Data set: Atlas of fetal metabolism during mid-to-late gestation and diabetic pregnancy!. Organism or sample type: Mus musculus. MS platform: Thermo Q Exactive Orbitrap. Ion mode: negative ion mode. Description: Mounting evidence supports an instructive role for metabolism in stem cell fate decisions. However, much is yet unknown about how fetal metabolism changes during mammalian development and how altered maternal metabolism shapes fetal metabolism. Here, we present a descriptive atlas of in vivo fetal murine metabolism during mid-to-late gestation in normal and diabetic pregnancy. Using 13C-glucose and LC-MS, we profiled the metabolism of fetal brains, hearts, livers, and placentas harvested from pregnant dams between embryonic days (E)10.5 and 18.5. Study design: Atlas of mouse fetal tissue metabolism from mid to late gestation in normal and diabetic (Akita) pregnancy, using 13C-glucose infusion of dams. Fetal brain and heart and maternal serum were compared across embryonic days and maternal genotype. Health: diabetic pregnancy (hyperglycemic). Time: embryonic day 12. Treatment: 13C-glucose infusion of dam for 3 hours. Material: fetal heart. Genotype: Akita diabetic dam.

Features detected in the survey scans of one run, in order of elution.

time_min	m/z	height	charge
5.79	180.0582	2.3e4	-
5.79	114.0391	2.3e4	-
5.79	226.0376	1.8e4	-
5.79	220.9349	1.5e4	-
5.79	138.9397	1.5e4	-
5.79	134.9714	1.3e4	-
5.79	129.9986	1.2e4	-
5.79	242.1132	1.2e4	-
5.79	306.0566	1.1e4	-
5.85	116.9268	1.5e5	-
5.85	143.9139	4.7e4	-
5.85	145.0601	3.9e4	-
5.85	189.0027	3.4e4	-
5.85	193.0493	3.4e4	-
5.85	205.0811	3.1e4	-
5.85	260.0118	1.8e4	-
5.85	142.0128	1.8e4	-
5.85	343.0617	1.7e4	-
5.85	209.0889	1.7e4	-
5.85	243.0859	1.7e4	-
5.85	206.0652	1.6e4	-
5.85	235.9521	1.6e4	-
5.85	154.0240	1.5e4	-
5.85	251.1001	1.4e4	-
5.85	303.0981	1.4e4	-
5.85	172.0449	1.4e4	-
5.85	358.1061	1.3e4	-
5.85	292.0460	1.3e4	-
5.85	136.9897	1.1e4	-
5.90	170.9952	1.8e5	-
5.90	172.9563	1.3e5	-
5.90	132.0285	1.0e5	-
5.90	88.0387	8.5e4	-
5.90	131.0445	8.3e4	-
5.90	187.1071	7.8e4	-
5.90	128.0085	5.7e4	-
5.90	215.0910	4.6e4	-
5.90	212.0217	3.9e4	-
5.90	154.0469	3.5e4	-
5.90	201.0863	3.1e4	-
5.90	242.1020	2.5e4	-
5.90	391.0902	2.3e4	-
5.90	342.1323	2.2e4	-
5.90	154.9456	1.8e4	-
5.90	283.0769	1.8e4	-
5.90	188.0229	1.8e4	-
5.90	258.9197	1.7e4	-
5.90	254.0326	1.7e4	-
5.90	308.0561	1.6e4	-
5.90	276.9303	1.3e4	-
5.90	240.1421	1.2e4	-
5.90	134.9595	9.6e3	-
5.95	270.0640	1.9e5	-
5.95	413.1343	1.0e5	-
5.95	300.0379	7.0e4	-
5.95	354.0302	5.5e4	-
5.95	405.1021	4.8e4	-
5.95	184.9511	4.2e4	-
5.95	594.2075	3.5e4	-
5.95	402.0914	3.4e4	-
5.95	277.0850	3.3e4	-
5.95	308.0114	3.2e4	-
5.95	336.0587	3.1e4	-
5.95	218.0209	3.0e4	-
5.95	602.2389	2.9e4	-
5.95	241.0928	2.8e4	-
5.95	399.0945	2.5e4	-
5.95	317.1100	2.4e4	-
5.95	369.1083	2.4e4	-
5.95	339.0918	2.3e4	-
5.95	258.1811	2.1e4	-
5.95	362.1340	1.8e4	-
5.95	115.0514	1.5e4	-
5.95	127.9973	1.5e4	-
5.95	117.0645	1.3e4	-
5.95	231.0859	1.3e4	-
5.95	233.0653	1.3e4	-
5.95	173.9559	1.3e4	-
5.95	127.0496	1.2e4	-
5.95	411.0877	1.0e4	-
6.01	229.0467	1.3e5	-
6.01	242.0396	1.1e5	-
6.01	167.0114	8.1e4	-
6.01	239.0022	6.7e4	-
6.01	282.0829	6.5e4	-
6.01	334.9897	6.2e4	-
6.01	135.0214	5.0e4	-
6.01	114.0586	3.9e4	-
6.01	114.0673	3.8e4	-
6.01	316.9792	3.2e4	-
6.01	114.0580	2.9e4	-
6.01	308.9935	2.8e4	-
6.01	162.0390	2.2e4	-
6.01	178.0531	2.0e4	-
6.01	238.0059	1.8e4	-
6.01	195.0496	1.5e4	-
6.01	258.0137	1.5e4	-
6.01	251.0391	1.4e4	-
6.01	169.0489	1.2e4	-
6.06	137.9849	1.0e5	-
6.06	348.0854	4.1e4	-
6.06	105.9342	3.3e4	-
6.06	166.0163	3.2e4	-
6.06	290.0867	2.6e4	-
6.06	160.0233	2.2e4	-
6.06	341.2176	1.9e4	-
6.06	163.0383	1.6e4	-
6.06	296.0860	1.5e4	-
6.06	156.0763	1.3e4	-
6.11	341.1699	2.0e5	1
6.11	245.1129	7.3e4	-
6.11	363.1520	7.2e4	-
6.11	159.0758	5.8e4	-
6.11	211.0379	5.3e4	-
6.11	175.0710	4.4e4	-
6.11	205.0700	3.7e4	-
6.11	304.0788	2.7e4	-
6.11	243.0262	2.4e4	-
6.11	325.1423	2.3e4	-
6.11	294.0865	2.2e4	-
6.11	132.0649	2.1e4	-
6.11	244.1177	1.8e4	-
6.11	193.0340	1.6e4	-
6.11	260.1279	1.5e4	-
6.11	130.0129	1.4e4	-
6.11	289.1390	1.2e4	-
6.11	263.0760	1.2e4	-
6.17	182.9545	1.4e5	-
6.17	159.0393	5.3e4	-
6.17	290.0670	5.1e4	-
6.17	199.1072	4.4e4	-
6.17	502.2745	3.8e4	-
6.17	224.0549	3.2e4	-
6.17	203.0912	3.1e4	-
6.17	252.0646	2.7e4	-
6.17	141.0652	2.6e4	-
6.17	123.9447	2.3e4	-
6.17	88.0024	1.8e4	-
6.17	206.9874	1.5e4	-
6.17	296.2579	1.2e4	-
6.17	262.1434	1.1e4	-
6.22	141.0151	1.8e5	-
6.22	362.1011	1.8e5	1
6.22	327.1578	1.7e5	1
6.22	111.0182	1.5e5	-
6.22	295.0827	9.6e4	-
6.22	182.9374	7.1e4	-
6.22	182.8965	5.5e4	-
6.22	182.9295	4.9e4	-
6.22	120.0649	4.5e4	-
6.22	224.9977	4.4e4	-
6.22	264.0885	3.2e4	-
6.22	184.9352	2.5e4	-
6.22	97.0254	2.3e4	-
6.22	161.0551	2.2e4	-
6.22	265.0292	2.0e4	-
6.22	139.0359	2.0e4	-
6.22	260.1490	2.0e4	-
6.22	246.9799	1.8e4	-
6.22	411.1398	1.5e4	-
6.22	465.2041	1.4e4	-
6.22	532.2877	1.4e4	-
6.22	231.0047	1.3e4	-
6.22	173.1168	1.2e4	-
6.22	297.1053	1.2e4	-
6.27	73.0279	2.0e5	-
6.27	181.0272	1.6e5	-
6.27	99.0435	1.4e5	-
6.27	185.0050	1.2e5	-
6.27	225.0365	1.1e5	-
6.27	383.2015	1.1e5	-
6.27	160.0961	9.8e4	-
6.27	203.1022	9.2e4	-
6.27	544.3058	8.2e4	-
6.27	135.0325	7.0e4	-
6.27	83.0122	6.2e4	-
6.27	178.1070	5.1e4	-
6.27	542.3266	4.8e4	-
6.27	135.0351	4.6e4	-
6.27	356.1181	4.2e4	-
6.27	204.0863	4.1e4	-
6.27	383.1123	3.8e4	-
6.27	195.0733	3.3e4	-
6.27	365.1908	2.7e4	-
6.27	304.1000	2.3e4	-
6.27	344.1310	2.3e4	-
6.27	232.0926	2.1e4	-
6.27	488.2621	1.8e4	-
6.27	174.9906	1.8e4	-
6.27	312.1107	1.6e4	-
6.27	184.9256	1.6e4	-
6.27	256.0845	1.3e4	-
6.27	125.8983	1.2e4	-
6.33	116.0336	6.3e4	-
6.33	381.2223	5.4e4	-
6.33	259.0421	3.8e4	-
6.33	206.1016	3.5e4	-
6.33	123.9003	3.2e4	-
6.33	358.1250	2.7e4	-
6.33	334.1966	2.3e4	-
